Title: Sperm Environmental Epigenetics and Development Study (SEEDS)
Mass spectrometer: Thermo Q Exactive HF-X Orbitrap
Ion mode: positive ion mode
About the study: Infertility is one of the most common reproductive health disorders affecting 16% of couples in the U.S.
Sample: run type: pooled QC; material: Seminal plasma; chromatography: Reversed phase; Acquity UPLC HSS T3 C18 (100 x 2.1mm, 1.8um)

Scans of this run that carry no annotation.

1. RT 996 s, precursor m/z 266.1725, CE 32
57.0706 7
58.9337 7
74.9377 10
80.9481 17
104.9484 24
106.9637 71
120.9798 10
124.9747 10
178.0935 11
180.9259 10
220.9576 42
238.9688 36
266.1749 100

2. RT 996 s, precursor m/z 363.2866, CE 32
80.9486 2
90.9771 1
149.0239 3
170.9963 2
189.0072 3
334.9383 5
343.0827 2
363.2879 100

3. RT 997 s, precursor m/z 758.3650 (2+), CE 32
124.9998 6
184.0735 100
291.8045 2
299.0607 7
359.0287 3
405.8778 3
435.9258 2
437.9200 3
439.9174 7
453.9259 2
596.8950 9
598.8916 19
599.8923 8
612.9133 3
613.8998 2
755.8611 3
917.8499 3
918.8300 3

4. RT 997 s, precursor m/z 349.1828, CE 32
80.9475 2
139.0148 2
200.8776 2
201.8869 1
216.8730 2
218.8874 3
240.9191 1
249.9846 1
272.9825 9
284.0803 1
302.9517 2
320.9561 3
349.1827 100

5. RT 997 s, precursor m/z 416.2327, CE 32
91.0548 100
302.7906 41

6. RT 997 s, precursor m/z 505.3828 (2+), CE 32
80.9484 100
148.9837 55
177.7372 45

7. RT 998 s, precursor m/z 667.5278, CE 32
95.0848 1
165.0901 1
166.8660 1
166.8970 1
311.2911 1
313.2748 1
355.2628 1
361.2788 1
411.2884 1
667.5277 100

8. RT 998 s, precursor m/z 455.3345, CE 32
59.0486 5
80.9477 10
111.0425 6
203.8810 13
455.3310 100

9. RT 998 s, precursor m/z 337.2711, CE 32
67.9350 10
201.8673 14
202.8730 47
203.8790 15
208.8840 10
218.8673 78
219.8733 19
220.8837 47
230.8699 9
234.9000 11
242.9042 11
258.8638 12
290.9644 39
308.9031 15
308.9792 37
320.9531 7
322.9171 8
337.2708 100

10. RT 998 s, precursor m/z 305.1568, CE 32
51.9403 5
67.9350 8
84.9378 2
201.8654 10
202.8732 24
203.8802 8
216.8920 3
218.8683 27
219.8759 10
220.8839 34
221.8817 4
230.8685 3
232.8831 2
234.9008 5
242.9046 4
277.8512 2
290.9630 10
305.1584 100

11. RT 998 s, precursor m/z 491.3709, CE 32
80.9475 5
211.1314 5
268.2248 3
491.3745 100

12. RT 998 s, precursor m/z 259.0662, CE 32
58.0654 3
80.9481 8
82.9454 6
167.0194 12
170.1181 5
183.0137 6
185.0295 31
197.0306 14
201.0258 7
201.8667 4
213.0242 6
215.0401 100
218.8718 9
219.8762 11
220.8834 3
227.0476 9
231.0377 7
245.0508 99

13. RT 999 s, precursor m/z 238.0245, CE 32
73.0466 12
80.9474 15
81.0689 10
100.0746 15
131.9979 12
149.0585 39
149.9705 12
176.0004 16
178.0031 10
192.0177 11
197.9245 15
205.9965 28
208.0152 10
208.0688 19
210.0277 15
224.0205 12
224.0653 100

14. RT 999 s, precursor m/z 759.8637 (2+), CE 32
184.0735 100
185.0772 11
299.0623 12
300.0650 7
405.8755 8
435.9203 7
439.9156 24
440.9130 6
453.9280 9
584.9030 6
596.8963 14
597.9093 6
598.8901 69
599.8912 24
600.8903 7
612.8845 6
757.8688 17
920.8322 7

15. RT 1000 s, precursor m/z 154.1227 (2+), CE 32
59.9408 27
75.9354 100
89.9066 11
90.9033 30
91.9669 29
93.9461 44
106.9419 41
107.9713 18
108.9583 54
109.9410 9
121.9412 9
121.9759 10
122.9299 26
122.9739 13
140.9400 22
140.9603 9
140.9851 9
154.1230 28

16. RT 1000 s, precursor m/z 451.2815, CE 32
148.9742 2
164.9842 2
166.9395 2
166.9853 9
182.9505 3
184.9502 100
185.9489 9
202.9614 3
341.3048 12
451.2820 5

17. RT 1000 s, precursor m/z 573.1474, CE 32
87.9056 1
95.0836 1
188.8583 1
264.2690 2
434.6568 1
573.1466 100

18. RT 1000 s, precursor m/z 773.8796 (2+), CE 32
173.0105 24
184.0733 24
237.1145 19
341.2002 23
341.3047 75
342.1977 82
359.2103 19
360.2066 76
378.2173 23
415.2352 61
416.2333 100
433.2458 70
434.2445 81
681.4960 43
682.4952 57
699.5087 19
700.5057 31
756.5337 36

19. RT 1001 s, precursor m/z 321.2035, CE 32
128.9370 37
144.9952 28
204.8714 92
206.8874 78
216.8731 37
218.8817 32
220.8682 68
221.8788 41
222.8819 88
289.1795 54
306.9402 100

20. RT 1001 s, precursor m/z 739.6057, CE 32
381.2971 100

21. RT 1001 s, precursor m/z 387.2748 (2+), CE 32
57.0701 90
71.0855 88
81.0701 43
83.0855 27
85.1012 58
95.0855 77
97.1012 35
109.1011 43
208.9948 33
241.0220 55
254.1443 24
341.3038 68
342.1986 34
415.2317 39
433.2451 100
434.2457 60
489.2733 44
507.2795 30

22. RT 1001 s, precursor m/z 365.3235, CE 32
63.0419 1
81.0521 2
99.0628 8
202.8735 1
218.8671 1
220.8821 1
291.2865 1
318.9223 1
336.9322 2
347.3125 1
365.3236 100

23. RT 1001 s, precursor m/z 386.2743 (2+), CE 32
57.0702 40
71.0857 38
81.0699 22
85.1010 24
95.0857 39
97.1013 18
109.1010 21
146.9738 18
164.9842 45
239.0222 18
338.1981 18
339.1982 45
341.3045 32
357.2097 41
413.2362 18
430.2507 17
431.2454 100
487.2721 18

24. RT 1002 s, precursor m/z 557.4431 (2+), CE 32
95.0858 2
112.0281 11
131.0018 5
149.0120 2
223.0488 6
245.1584 17
245.6591 3
323.2253 9
341.2313 9
378.2888 100
378.7902 32
415.2724 6

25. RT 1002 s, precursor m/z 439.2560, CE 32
80.9479 100
381.2966 3

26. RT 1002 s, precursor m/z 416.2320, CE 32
135.9560 9
149.9723 36
155.9619 12
167.9826 10
171.9940 11
186.0096 13
190.0040 20
200.0250 8
204.0215 10
338.1656 13
340.1811 15
342.1962 70
360.2071 100
368.2148 23
374.2201 14
378.2180 35
386.2238 15
416.2278 27

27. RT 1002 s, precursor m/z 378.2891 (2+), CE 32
57.0702 10
71.0856 8
81.0696 3
85.1010 6
95.0859 6
109.1006 3
112.0281 21
131.0019 15
149.0124 7
223.0488 14
245.1588 32
245.6594 6
323.2253 15
341.2324 21
343.3090 5
350.1567 5
378.2867 100
415.2747 10

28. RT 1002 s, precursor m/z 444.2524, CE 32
55.9347 61
71.9297 21
72.9372 45
90.9478 40
102.9478 18
113.9760 23
115.9557 19
128.9634 26
129.9719 24
133.9673 18
165.9696 18
177.9680 40
324.2282 71
338.2029 17
341.2361 20
342.2406 100
356.2159 18
444.2543 31

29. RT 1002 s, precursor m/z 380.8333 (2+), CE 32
53.1127 87
180.3112 87
212.8053 97
227.0710 88
236.9250 100
428.6482 100
471.6648 93

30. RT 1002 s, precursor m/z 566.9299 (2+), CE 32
81.0700 20
85.1013 22
95.0854 35
97.1015 20
109.1007 24
241.0224 20
254.1467 16
267.2695 31
341.3032 100
342.1982 27
387.2768 27
388.2726 16
415.2397 26
416.2349 25
433.2460 46
434.2479 27
489.2708 21
507.2830 25

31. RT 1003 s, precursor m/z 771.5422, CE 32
57.0703 6
146.9742 19
164.9843 12
184.0724 12
335.1664 16
337.1825 28
339.1982 68
341.3049 69
342.3073 6
355.1945 5
357.2087 100
365.2135 5
371.2258 10
375.2199 11
413.2361 56
431.2454 32
679.4929 10
697.5060 5

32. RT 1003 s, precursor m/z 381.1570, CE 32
50.0773 93
52.0003 83
205.1049 100

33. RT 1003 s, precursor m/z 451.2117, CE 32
57.0701 2
95.0853 2
148.9742 3
164.9850 3
166.9384 2
166.9858 9
182.9504 2
184.9501 100
202.9612 2
341.3053 11
451.2086 4

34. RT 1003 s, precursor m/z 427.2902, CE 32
133.0357 12
161.0294 100
161.0595 4
184.0742 12
341.3141 3
413.2563 12

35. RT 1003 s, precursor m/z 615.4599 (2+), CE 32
86.0952 6
95.0869 10
184.0733 100
259.0049 12
264.2693 36
304.1272 6
341.3059 10
426.8015 55
427.3048 26
435.3204 8
435.8064 64
436.3010 38
436.8128 6
1121.0728 7

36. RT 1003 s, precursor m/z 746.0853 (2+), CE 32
184.0733 100
223.7544 15
387.1970 43
617.5103 18
1322.8879 22

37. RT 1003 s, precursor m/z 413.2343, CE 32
91.0540 12
95.0836 5
105.0331 5
146.9739 47
160.9909 4
164.9859 7
171.0058 18
189.0157 29
301.1412 100
335.1680 14
337.1826 16
339.1982 46
355.1963 9
357.2077 97
365.2150 6
371.2223 15
375.2236 11
381.2969 5

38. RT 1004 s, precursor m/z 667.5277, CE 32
80.9474 1
143.1225 1
166.8695 1
285.8941 1
323.0190 1
327.2230 1
341.3080 1
667.5291 100

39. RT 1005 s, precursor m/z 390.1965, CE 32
72.9861 51
80.9476 72
390.1937 100

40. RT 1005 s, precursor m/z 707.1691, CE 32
135.8550 2
184.0757 7
591.7962 2
707.1652 100

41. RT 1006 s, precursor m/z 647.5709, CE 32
80.9487 3
100.1128 5
219.8450 3
382.3868 4
382.9135 3
647.5733 100

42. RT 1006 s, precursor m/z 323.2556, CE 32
72.9372 32
84.9376 21
102.9483 10
144.9955 10
190.8736 44
191.8787 15
206.8677 26
207.8747 15
208.8835 100
209.8866 11
218.8663 15
220.8834 16
224.8779 19
226.8927 10
236.8788 10
248.8736 13
290.9248 16
308.9360 73

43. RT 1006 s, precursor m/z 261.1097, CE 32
202.8681 40
217.0395 60
218.8644 28
220.8786 95
247.0503 100

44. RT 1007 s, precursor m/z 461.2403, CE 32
142.0815 15
150.9902 26
166.9867 53
173.1301 18
194.9800 100
341.2142 20
341.3051 68
415.2435 36

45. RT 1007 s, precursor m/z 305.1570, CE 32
51.9404 4
67.9351 7
84.9373 2
201.8661 9
202.8735 18
203.8797 7
216.8899 4
217.8597 2
218.8685 25
219.8747 8
220.8839 31
221.8840 3
234.8989 5
242.9059 4
276.8541 2
277.8524 3
290.9620 8
305.1581 100

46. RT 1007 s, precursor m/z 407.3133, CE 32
80.9477 8
330.7927 4
407.3164 100

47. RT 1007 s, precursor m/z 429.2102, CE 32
57.0709 29
73.0283 33
73.0467 62
80.9478 69
91.0571 38
149.0451 38
167.0548 54
184.0719 41
302.8055 48
317.0865 100
359.0269 95
389.1628 35

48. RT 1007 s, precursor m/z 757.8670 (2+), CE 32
149.0446 19
167.0560 17
184.0735 100
225.0443 14
239.0966 19
281.0507 16
299.0620 84
355.0705 17
359.0287 33
415.0392 17
429.0885 26
439.9178 16
503.1073 22
594.9009 15
598.8928 52
612.9048 22
757.8616 44
916.8494 15

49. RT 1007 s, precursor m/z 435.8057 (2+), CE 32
86.0966 13
104.1067 2
125.0001 6
184.0735 100
185.0770 4
251.1228 4
259.0033 8
260.2373 3
262.2543 5
264.2682 8
273.9985 2
318.1681 3
425.7901 3
426.3021 11
426.7998 39
427.2998 14
435.8040 10
668.5225 3

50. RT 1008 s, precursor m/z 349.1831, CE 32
68.0759 1
139.0153 2
200.8793 2
216.8725 2
218.8890 2
272.9814 9
302.9455 3
320.9541 3
349.1828 100

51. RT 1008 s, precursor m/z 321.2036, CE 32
71.9795 3
84.9392 4
102.9486 6
163.0069 9
175.0080 4
188.8800 8
203.8703 4
204.8734 14
206.8879 18
220.8682 7
221.8850 5
222.8835 18
289.0067 4
289.1830 9
292.9553 4
306.9422 16
321.2061 100

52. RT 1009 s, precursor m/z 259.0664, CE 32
80.9481 2
167.0183 9
170.1202 3
183.0153 5
185.0301 30
197.0291 12
201.0259 8
201.8679 6
202.8754 2
213.0252 4
215.0400 100
218.8692 11
219.8756 11
220.8816 2
227.0500 7
231.0410 3
245.0506 87
245.1084 4

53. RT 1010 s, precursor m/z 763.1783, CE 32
167.0566 12
184.0731 100
185.0759 13
300.0594 12
301.0628 19
397.9092 13
439.9120 24
465.6706 11
538.0231 11
569.7026 12
763.1837 86

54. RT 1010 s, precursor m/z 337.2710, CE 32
67.9349 12
80.9481 10
201.8669 14
202.8733 60
203.8777 13
208.8844 11
216.8881 13
218.8680 100
219.8745 26
220.8839 73
230.8694 14
234.8986 11
242.9037 20
258.8641 18
290.9636 60
308.9040 19
308.9819 46
337.2665 79

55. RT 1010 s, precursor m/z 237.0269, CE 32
71.0485 8
73.0467 21
82.9448 7
89.0416 5
91.0567 5
106.9433 20
107.0524 11
108.9592 38
126.9687 5
158.9937 5
189.0054 6
191.0215 6
205.0000 6
207.0676 17
209.0306 9
222.9510 6
223.0635 100
225.0784 5

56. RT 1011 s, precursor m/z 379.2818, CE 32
240.0745 53
248.9470 69
302.7918 84
315.1707 57
347.1700 100

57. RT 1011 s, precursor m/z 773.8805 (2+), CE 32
184.0728 62
397.9022 13
405.8818 17
439.9156 63
584.9069 31
594.8965 14
596.9129 16
598.8932 100
599.9005 35
612.8905 23
743.8832 14
755.8913 14
756.8627 14
757.8680 52
758.8643 21
771.8604 19
916.8493 36
917.8240 19

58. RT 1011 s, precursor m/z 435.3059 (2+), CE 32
86.0964 14
124.9999 4
184.0735 100
185.0767 3
251.1236 7
251.6225 2
256.0033 6
259.0020 7
260.2383 3
262.2524 7
263.2578 2
264.2688 3
274.0021 3
318.1723 6
425.8018 30
426.3006 13
426.7998 46
668.5157 3

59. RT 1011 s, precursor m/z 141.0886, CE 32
62.9061 3
79.0140 4
80.9454 6
95.0078 18
98.9554 4
110.9415 6
113.0190 69
116.9666 6
127.0154 27
127.0352 100
130.9825 6
131.9530 4

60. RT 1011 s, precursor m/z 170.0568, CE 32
75.9354 15
77.9327 8
91.9497 8
93.9357 14
94.9344 15
95.9323 10
106.9434 30
107.9443 64
108.9414 36
108.9594 34
109.9600 72
110.9569 39
123.9399 8
137.9571 12
155.9670 19
156.0413 100
157.0184 8
170.0573 8

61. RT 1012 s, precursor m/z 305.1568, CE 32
51.9403 4
67.9350 7
84.9372 2
201.8658 8
202.8732 20
203.8797 6
216.8887 4
218.8683 23
219.8755 8
220.8839 30
221.8844 3
232.8828 2
234.9004 5
242.9055 4
276.8542 3
277.8573 3
290.9614 7
305.1579 100

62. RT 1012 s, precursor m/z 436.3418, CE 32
57.0702 5
60.0809 3
71.0856 5
86.0965 17
102.0920 4
104.1068 3
124.9998 7
149.0236 4
184.0735 100
185.0767 7
259.0016 15
260.2368 3
262.2527 9
274.9919 3
277.0121 4
426.7993 45
427.3010 23
427.8020 5

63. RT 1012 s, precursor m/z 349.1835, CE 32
72.8791 1
139.0145 1
200.8770 2
216.8757 2
218.8904 2
222.9894 1
229.2504 1
272.9828 5
302.9447 2
320.9550 3
335.1097 2
349.1824 100

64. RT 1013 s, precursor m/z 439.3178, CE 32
80.9476 53
86.0954 37
148.8614 31
184.0741 100
220.8856 35

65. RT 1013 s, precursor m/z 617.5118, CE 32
313.2761 1
337.2368 1
339.2762 1
361.2687 1
617.5079 100

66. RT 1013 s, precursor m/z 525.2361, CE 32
71.0850 6
104.1070 8
105.0338 50
145.0165 7
184.0735 14
196.9752 19
212.9692 5
222.9540 19
224.9705 19
240.9650 14
242.9818 15
249.0415 11
263.0564 11
268.9586 100
286.9688 29
381.0845 33
399.0940 8
493.2137 7

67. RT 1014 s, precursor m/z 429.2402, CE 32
80.9485 37
86.0968 50
165.0935 42
173.0410 51
184.0730 100
302.7725 51
335.1542 39
359.0236 69
397.2920 56
411.1248 40
419.8105 44

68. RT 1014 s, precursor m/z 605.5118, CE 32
68.0955 1
71.0858 1
86.9685 1
95.0856 1
97.1009 1
146.0522 1
257.7308 1
278.0840 1
327.2945 1
335.2648 1
502.8622 1
605.5162 100

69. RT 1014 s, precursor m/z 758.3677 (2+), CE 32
125.0002 5
184.0734 100
299.0600 8
307.8035 3
359.0309 3
405.8787 4
435.9234 4
439.9142 10
453.9285 4
584.8986 4
594.9058 6
596.8956 8
598.8937 23
599.8817 6
612.9001 10
743.8712 3
916.8455 6
917.8339 3

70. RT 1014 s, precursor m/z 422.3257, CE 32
80.9480 57
124.8944 34
149.0237 85
179.9265 60
184.0732 44
265.9661 55
270.0649 35
279.9798 100
302.7775 33

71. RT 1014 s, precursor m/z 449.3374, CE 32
58.9482 22
80.9478 30
141.0296 24
184.0747 72
449.3423 100

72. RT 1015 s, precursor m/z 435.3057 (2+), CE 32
81.0700 2
86.0965 14
93.0703 2
104.1071 3
124.9995 5
184.0735 100
185.0770 3
251.1235 7
251.6229 2
256.0023 7
259.0000 7
262.2525 8
264.2707 2
318.1755 6
425.8008 31
426.3022 14
426.8000 45
668.5207 3

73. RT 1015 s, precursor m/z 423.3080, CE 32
80.9477 3
154.0956 2
334.9342 2
391.1985 3
423.3129 100

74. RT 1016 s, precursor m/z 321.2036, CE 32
51.9406 4
70.9416 6
80.9481 6
163.0065 9
175.0069 7
187.8714 5
188.8788 9
203.8707 4
204.8733 17
206.8895 23
220.8692 9
222.8820 22
288.9362 5
289.0061 5
289.1767 13
292.9459 6
306.9427 23
321.2062 100
